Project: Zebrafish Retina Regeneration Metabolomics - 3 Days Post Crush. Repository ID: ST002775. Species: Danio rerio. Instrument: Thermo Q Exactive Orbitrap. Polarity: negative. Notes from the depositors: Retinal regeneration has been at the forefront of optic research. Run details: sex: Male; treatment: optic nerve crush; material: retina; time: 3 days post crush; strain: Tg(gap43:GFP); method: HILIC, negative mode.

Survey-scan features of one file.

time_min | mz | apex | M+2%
13.17 | 116.940 | 6.7e4 | -
13.18 | 130.956 | 5.3e5 | -
13.27 | 99.925 | 7.6e5 | -
13.27 | 130.956 | 5.8e5 | -
13.32 | 158.937 | 7.1e5 | -
13.34 | 99.925 | 7.8e5 | -
13.34 | 134.017 | 4.7e5 | -
13.36 | 183.934 | 1.0e6 | -
13.36 | 136.891 | 6.7e5 | -
13.36 | 177.905 | 7.3e4 | -
13.41 | 116.941 | 7.3e4 | -
13.43 | 132.923 | 4.2e5 | -
13.43 | 101.023 | 3.1e5 | -
13.43 | 121.040 | 6.8e4 | -
13.45 | 82.029 | 2.9e5 | -
13.45 | 202.906 | 9.6e4 | -
13.46 | 99.925 | 7.5e5 | -
13.50 | 136.891 | 5.7e5 | -
13.59 | 136.891 | 6.2e5 | -
13.60 | 130.956 | 6.0e5 | -
13.72 | 99.925 | 6.9e5 | -
13.74 | 136.891 | 8.7e5 | -
13.76 | 202.906 | 8.7e4 | -
13.76 | 121.040 | 7.0e4 | -
13.76 | 161.943 | 6.6e4 | -
13.83 | 101.023 | 3.2e5 | -
13.93 | 130.956 | 6.4e5 | -
13.97 | 134.046 | 4.8e5 | -
13.97 | 202.906 | 9.9e4 | -
14.02 | 134.017 | 5.1e5 | -
14.02 | 158.943 | 2.8e5 | -
14.07 | 99.925 | 7.0e5 | -
14.07 | 134.046 | 5.7e5 | -
14.16 | 134.046 | 5.6e5 | -
14.16 | 161.943 | 7.3e4 | -
14.25 | 99.925 | 6.7e5 | -
14.25 | 132.923 | 4.5e5 | -
14.30 | 134.046 | 6.0e5 | -
14.46 | 116.930 | 3.0e5 | -
14.47 | 183.934 | 9.7e5 | -
14.47 | 134.046 | 6.6e5 | -
14.47 | 116.941 | 6.9e4 | -
14.51 | 136.891 | 8.2e5 | -
14.53 | 99.925 | 6.6e5 | -
14.53 | 130.956 | 6.4e5 | -
14.56 | 141.020 | 6.5e4 | -
14.68 | 136.891 | 7.0e5 | -
14.72 | 99.925 | 7.1e5 | -
14.72 | 130.956 | 6.3e5 | -
14.74 | 132.923 | 5.2e5 | -
14.81 | 134.046 | 6.3e5 | -
14.84 | 132.923 | 5.0e5 | -
14.89 | 141.020 | 6.8e4 | -
14.96 | 136.891 | 6.7e5 | -
